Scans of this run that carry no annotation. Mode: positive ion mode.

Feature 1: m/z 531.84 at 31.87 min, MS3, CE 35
very strong [>60%]:
417.974; 432.856
medium [5-25%]:
378.759; 523.003
weak [<5%]:
423.801; 441.976; 513.739

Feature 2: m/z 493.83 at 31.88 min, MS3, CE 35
very strong [>60%]:
379.781; 394.729; 412.787
medium [5-25%]:
350.568; 354.396; 368.216; 380.672; 385.851; 403.786; 413.414; 435.434; 449.377; 484.748
weak [<5%]:
235.059; 345.188; 480.446

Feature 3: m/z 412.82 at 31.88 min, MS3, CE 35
very strong [>60%]:
379.814; 394.797; 403.777
strong [25-60%]:
368.285
medium [5-25%]:
335.210; 335.930; 338.169; 341.014; 350.834; 354.337; 385.888; 404.412
weak [<5%]:
234.939; 325.166; 345.158; 350.135; 359.337; 396.052; 405.078

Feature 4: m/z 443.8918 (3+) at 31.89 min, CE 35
very strong [>60%]:
582.113; 591.069
strong [25-60%]:
508.562; 517.555
medium [5-25%]:
365.307; 379.182; 385.131; 388.427; 394.419; 474.002; 483.594; 577.152; 599.567
weak [<5%]:
286.403; 297.113; 417.425; 428.115; 600.461; 731.331

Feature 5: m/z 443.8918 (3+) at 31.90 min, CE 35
very strong [>60%]:
582.131; 591.110
medium [5-25%]:
297.149; 379.132; 385.208; 388.498; 394.542; 417.540; 474.068; 483.230; 508.609; 517.530; 576.975; 583.012; 591.951
weak [<5%]:
150.036; 300.337; 365.332; 483.957; 599.663

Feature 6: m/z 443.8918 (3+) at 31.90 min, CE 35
very strong [>60%]:
582.126; 591.127
strong [25-60%]:
508.591; 517.595
medium [5-25%]:
297.139; 300.317; 379.128; 385.122; 388.495; 394.397; 474.017; 483.600; 577.006; 583.098; 592.059
weak [<5%]:
149.977; 365.252; 417.567; 428.302; 509.513; 599.728; 731.518

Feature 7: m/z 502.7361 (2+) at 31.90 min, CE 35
very strong [>60%]:
412.828; 493.830
strong [25-60%]:
421.808; 484.802
medium [5-25%]:
368.213; 377.342; 379.738; 394.793; 403.947; 824.521
weak [<5%]:
444.339; 680.492; 770.503; 842.427

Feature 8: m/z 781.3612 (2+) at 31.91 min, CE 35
very strong [>60%]:
764.464; 765.796; 853.280; 902.714; 905.475; 1108.451
strong [25-60%]:
709.423; 739.567; 741.595; 763.048; 891.702; 914.628; 929.540; 935.145; 957.370; 1003.266; 1047.425; 1048.398; 1270.542
medium [5-25%]:
565.937; 619.194; 689.052; 695.011; 722.820; 736.329; 768.922; 833.382; 861.459; 884.959; 950.647; 974.580; 993.881; 1022.511; 1033.227; 1043.237; 1196.489

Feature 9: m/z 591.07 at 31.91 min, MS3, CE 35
very strong [>60%]:
582.108
medium [5-25%]:
560.053; 576.841; 577.543
weak [<5%]:
235.171; 534.502; 567.854

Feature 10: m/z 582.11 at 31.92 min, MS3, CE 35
very strong [>60%]:
474.036; 568.047
strong [25-60%]:
417.448; 508.653; 525.555; 564.414; 572.881
medium [5-25%]:
235.204; 348.521; 408.257; 444.415; 451.906; 460.163; 526.549; 547.882; 551.853; 559.766; 565.565; 573.598
weak [<5%]:
349.336; 354.591; 371.410; 410.477; 464.802; 468.615; 482.497; 491.840; 511.287; 511.907; 536.475; 538.583; 554.390; 560.618

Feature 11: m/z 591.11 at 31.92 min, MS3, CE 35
very strong [>60%]:
582.099
medium [5-25%]:
560.238; 568.003; 576.992; 577.604
weak [<5%]:
517.424

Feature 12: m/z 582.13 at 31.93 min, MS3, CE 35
very strong [>60%]:
568.028
strong [25-60%]:
473.792; 525.538; 560.106
medium [5-25%]:
235.213; 403.242; 417.581; 451.575; 459.850; 466.223; 474.430; 500.239; 508.615; 511.719; 536.548; 538.486; 547.389; 564.353; 568.856; 572.783; 573.848
weak [<5%]:
354.284; 365.359; 409.505; 460.736; 464.873; 477.397; 513.648; 526.502; 533.446; 543.107; 560.908

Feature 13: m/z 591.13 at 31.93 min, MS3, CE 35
very strong [>60%]:
582.090
medium [5-25%]:
473.927; 568.202; 577.093
weak [<5%]:
235.256; 560.164; 583.029

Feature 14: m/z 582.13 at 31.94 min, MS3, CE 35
very strong [>60%]:
473.855; 568.244
strong [25-60%]:
508.541; 525.585; 564.482
medium [5-25%]:
235.282; 354.579; 403.838; 416.257; 417.346; 443.046; 448.056; 460.019; 511.523; 518.001; 526.393; 546.187; 551.517; 559.896; 560.553; 565.475; 573.214; 574.366
weak [<5%]:
191.272; 251.244; 451.485; 460.858; 463.315; 467.424; 469.514; 505.595; 509.646; 533.239; 547.625; 569.121; 570.375

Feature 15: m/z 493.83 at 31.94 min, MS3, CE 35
very strong [>60%]:
379.832; 412.851
medium [5-25%]:
359.388; 368.112; 394.952; 403.917; 484.744
weak [<5%]:
321.393; 385.888; 471.469; 475.908

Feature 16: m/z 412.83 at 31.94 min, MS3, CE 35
very strong [>60%]:
379.848; 403.845
strong [25-60%]:
394.857
medium [5-25%]:
354.352; 368.296; 385.771
weak [<5%]:
207.065; 234.911; 321.601; 343.276; 345.763

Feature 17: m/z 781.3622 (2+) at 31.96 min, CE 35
very strong [>60%]:
700.003; 722.526; 740.647; 753.119; 905.066; 905.808; 975.156; 1108.487
strong [25-60%]:
690.880; 701.228; 715.588; 743.558; 754.672; 762.451; 763.126; 764.922; 766.085; 767.066; 828.249; 893.849; 952.015; 959.486; 971.058; 972.878; 1270.087; 1270.780
medium [5-25%]:
641.927; 719.503; 738.915; 741.710; 767.691; 772.009; 863.736; 900.749; 986.047; 1361.542

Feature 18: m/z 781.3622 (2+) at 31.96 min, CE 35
very strong [>60%]:
905.416; 1270.529
strong [25-60%]:
635.597; 727.086; 1108.391
medium [5-25%]:
274.055; 292.322; 657.301; 700.286; 700.911; 721.163; 722.557; 723.491; 731.928; 752.450; 753.823; 761.354; 763.511; 764.927; 767.742; 768.453; 771.103; 788.427; 833.793; 885.721; 887.465; 914.079; 922.269; 927.571; 987.053; 991.555; 1067.034; 1079.249; 1109.461
weak [<5%]:
495.145; 932.738

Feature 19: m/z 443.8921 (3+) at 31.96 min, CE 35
very strong [>60%]:
582.160; 591.219
strong [25-60%]:
508.630; 517.526
medium [5-25%]:
379.088; 385.121; 388.460; 394.385; 428.193; 474.060; 483.579; 577.093; 583.145
weak [<5%]:
150.042; 297.163; 300.220; 365.238; 599.830

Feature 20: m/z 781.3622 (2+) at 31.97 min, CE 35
very strong [>60%]:
700.536; 905.464; 906.466; 1109.477
strong [25-60%]:
1108.428; 1270.419; 1271.508
medium [5-25%]:
495.319; 555.311; 636.132; 657.164; 701.342; 710.271; 714.162; 720.049; 723.151; 729.066; 732.007; 740.300; 741.230; 751.802; 768.615; 789.384; 887.662; 911.331; 914.291; 940.216; 944.164; 946.622; 948.723; 988.142; 1067.671; 1135.421; 1154.482; 1186.239; 1272.439

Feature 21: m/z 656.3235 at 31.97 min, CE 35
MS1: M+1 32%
very strong [>60%]:
524.412
medium [5-25%]:
340.201; 411.316; 455.276; 472.370; 506.268; 569.411; 638.322; 639.387
weak [<5%]:
393.280; 496.348; 602.655; 643.431

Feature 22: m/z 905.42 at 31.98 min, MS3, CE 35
very strong [>60%]:
770.518; 788.422
strong [25-60%]:
752.281
medium [5-25%]:
598.373; 664.137; 689.315; 690.585; 699.447; 717.241; 753.591; 869.264; 887.647
weak [<5%]:
312.184; 642.286; 654.392; 787.798

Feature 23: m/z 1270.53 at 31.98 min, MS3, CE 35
very strong [>60%]:
1063.350
strong [25-60%]:
446.913

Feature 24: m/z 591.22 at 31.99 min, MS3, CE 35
very strong [>60%]:
582.137
medium [5-25%]:
474.080; 559.844; 577.123
weak [<5%]:
564.561; 583.115

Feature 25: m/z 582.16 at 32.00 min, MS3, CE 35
very strong [>60%]:
568.158
strong [25-60%]:
473.932; 508.349; 526.013; 564.358
medium [5-25%]:
235.182; 348.253; 377.843; 403.756; 404.877; 418.189; 451.669; 456.686; 459.774; 465.300; 475.041; 482.958; 534.131; 536.312; 559.115; 560.164; 565.206; 569.044; 572.834; 573.478
weak [<5%]:
263.281; 320.200; 347.376; 354.261; 417.558; 462.490; 467.506; 500.276; 500.999; 511.434; 555.161

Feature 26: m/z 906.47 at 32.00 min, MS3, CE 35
very strong [>60%]:
753.390; 771.542
strong [25-60%]:
717.007; 770.552; 788.920; 789.667; 869.723; 870.698
medium [5-25%]:
498.346; 542.460; 577.529; 616.387; 646.206; 656.375; 681.201; 681.913; 705.323; 888.598

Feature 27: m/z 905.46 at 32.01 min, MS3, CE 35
very strong [>60%]:
752.203
strong [25-60%]:
770.531; 788.519; 851.678
medium [5-25%]:
406.565; 681.481; 741.360; 843.633; 869.478

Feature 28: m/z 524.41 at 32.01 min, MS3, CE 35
very strong [>60%]:
506.298
medium [5-25%]:
324.064; 340.225; 375.260; 393.145; 427.541; 437.360; 494.289; 496.305
weak [<5%]:
213.227; 227.008; 409.204

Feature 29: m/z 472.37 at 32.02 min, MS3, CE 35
very strong [>60%]:
227.153; 455.481
strong [25-60%]:
246.212; 340.131; 454.860
medium [5-25%]:
219.201; 342.073

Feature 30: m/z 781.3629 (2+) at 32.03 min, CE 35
very strong [>60%]:
905.527; 1108.381; 1270.343
strong [25-60%]:
708.193; 718.410; 722.717; 754.296; 886.208; 930.946; 973.801; 1150.514
medium [5-25%]:
216.970; 635.433; 700.345; 714.428; 723.684; 732.171; 732.905; 733.932; 735.253; 759.365; 763.055; 765.155; 771.242; 771.966; 868.806; 918.906; 921.041; 935.183; 938.552; 942.163; 971.772; 979.419; 987.639; 1067.459; 1191.781

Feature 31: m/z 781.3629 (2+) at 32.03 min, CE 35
very strong [>60%]:
700.119; 905.511; 1270.459
strong [25-60%]:
1108.368
medium [5-25%]:
495.164; 554.776; 635.801; 657.409; 723.158; 726.980; 732.992; 740.577; 748.868; 761.140; 763.327; 771.624; 788.343; 877.962; 892.319; 894.419; 909.113; 1067.362; 1077.188; 1109.600
weak [<5%]:
273.962; 291.967; 632.775; 641.898; 642.929; 701.188; 713.847; 715.681; 722.162; 727.724; 742.356; 885.798

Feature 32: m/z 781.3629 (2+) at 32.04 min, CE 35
very strong [>60%]:
906.380; 1109.369; 1271.599
strong [25-60%]:
555.300; 700.718; 754.703; 771.321; 905.435; 1108.340; 1270.799
medium [5-25%]:
274.104; 275.103; 291.976; 495.108; 636.255; 657.266; 658.263; 681.157; 714.023; 719.714; 723.085; 725.943; 727.597; 728.323; 739.916; 746.325; 750.761; 752.389; 764.008; 768.373; 844.195; 928.970; 993.121; 1067.795; 1272.387; 1374.098

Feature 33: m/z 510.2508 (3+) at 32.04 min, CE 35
very strong [>60%]:
673.641
strong [25-60%]:
485.397; 682.618
medium [5-25%]:
166.007; 380.317; 440.114; 483.214; 498.681; 542.432; 674.555
weak [<5%]:
269.192; 449.414; 533.895; 619.726; 683.661; 752.460; 969.571

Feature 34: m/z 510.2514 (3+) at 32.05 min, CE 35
very strong [>60%]:
673.604
strong [25-60%]:
485.339; 682.425
medium [5-25%]:
380.302; 449.406; 483.035; 498.444; 542.238; 683.053
weak [<5%]:
165.996; 440.155; 485.991; 495.493; 557.921; 632.818; 659.705

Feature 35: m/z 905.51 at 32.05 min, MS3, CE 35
very strong [>60%]:
770.322; 788.352
strong [25-60%]:
699.479; 752.436
medium [5-25%]:
444.169; 510.812; 529.478; 541.154; 616.371; 660.299; 681.193; 682.818; 705.574; 734.220; 735.285
weak [<5%]:
621.515; 665.075; 869.860

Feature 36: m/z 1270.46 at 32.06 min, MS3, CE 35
very strong [>60%]:
1248.233

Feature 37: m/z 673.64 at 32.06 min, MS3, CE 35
very strong [>60%]:
568.564; 659.752
strong [25-60%]:
471.410; 576.353; 664.621
medium [5-25%]:
350.380; 377.349; 504.795; 546.476; 554.438; 556.790; 560.022; 562.762; 577.042; 601.590; 616.054; 617.037; 617.893; 625.192; 650.937; 651.879; 655.820; 657.035; 665.494
weak [<5%]:
308.146; 354.321; 363.166; 419.785; 513.050; 547.849; 555.514; 565.518; 573.675; 609.138; 618.749; 630.091

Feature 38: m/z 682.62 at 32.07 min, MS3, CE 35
very strong [>60%]:
673.819
strong [25-60%]:
577.465; 660.218
medium [5-25%]:
563.337; 568.523; 569.731; 607.828; 611.428; 617.006; 625.738; 626.659; 634.424; 661.005; 668.369; 668.973
weak [<5%]:
339.584; 476.603; 522.105; 538.341; 578.250; 639.412; 651.522; 665.484; 674.793

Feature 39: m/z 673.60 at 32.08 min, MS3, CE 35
very strong [>60%]:
568.323
strong [25-60%]:
471.346; 519.652; 569.118; 576.349; 617.385; 659.576; 664.672
medium [5-25%]:
377.547; 472.142; 490.436; 494.044; 547.796; 560.603; 562.471; 573.345; 582.408; 587.499; 595.462; 601.721; 609.086; 609.687; 616.108; 618.482; 624.077; 625.075; 631.290; 641.082; 643.044; 645.499; 650.826; 655.568; 656.674; 665.694
weak [<5%]:
393.978; 491.513

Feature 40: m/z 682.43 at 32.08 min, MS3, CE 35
very strong [>60%]:
673.526
strong [25-60%]:
577.487; 625.960; 668.461
medium [5-25%]:
235.116; 395.532; 472.979; 513.860; 563.382; 608.090; 626.918; 634.399; 645.180; 659.572; 660.384; 663.276; 664.441; 674.487; 680.492
weak [<5%]:
339.289; 363.321; 444.845; 452.820; 528.812; 545.157; 557.378; 566.696; 605.493; 617.597; 649.489

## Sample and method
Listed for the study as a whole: food metagenome, blank sample
Acquired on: LTQ-FT (Thermo Fisher Scientific)
Sample: food: Lactic acid bacteria beverages; organism: food metagenome
Data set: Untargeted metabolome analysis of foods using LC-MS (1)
